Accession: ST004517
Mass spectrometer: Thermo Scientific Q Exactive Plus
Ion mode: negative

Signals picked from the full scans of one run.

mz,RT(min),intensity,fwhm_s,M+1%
1151.535,11.85,2.3e5,4,63
899.407,11.85,1.9e5,5,39
475.291,11.85,1.6e5,3,26
1195.562,11.85,1.4e5,5,64
395.190,11.87,3.2e5,4,20
453.287,11.87,2.5e5,3,31
943.418,11.87,1.7e5,4,50
349.202,11.87,1.6e5,3,-
287.612,11.87,1.2e5,10,26
116.928,11.87,7.1e5,21,-
446.291,11.87,3.2e5,3,29
535.274,11.87,2.8e5,3,31
538.285,11.87,2.1e5,3,29
524.269,11.87,1.8e5,3,31
673.326,11.87,1.7e5,3,29
987.447,11.87,1.5e5,4,46
627.375,11.87,1.5e5,3,-
624.318,11.87,1.3e5,3,42
328.162,11.87,1.2e5,3,36
102.949,11.87,1.1e5,24,-
481.238,11.87,1.0e5,3,-
715.391,11.88,8.1e5,3,40
517.317,11.88,1.5e5,3,33
496.350,11.88,1.5e5,4,-
1031.474,11.88,1.3e5,4,49
283.192,11.88,1.3e5,3,-
408.297,11.90,1.0e6,3,19
452.323,11.90,8.2e5,3,22
599.251,11.90,1.9e5,3,33
473.109,11.90,1.8e5,3,27
301.119,11.90,1.2e5,3,-
793.461,11.91,7.8e5,4,46
327.265,11.91,1.4e5,2,-
627.246,11.91,1.4e5,3,36
553.321,11.91,1.3e5,3,-
146.966,11.92,7.9e5,16,-
101.981,11.92,3.6e5,7,-
329.233,11.92,3.4e5,10,21
160.842,11.92,2.4e5,9,-
435.287,11.92,2.1e5,3,33
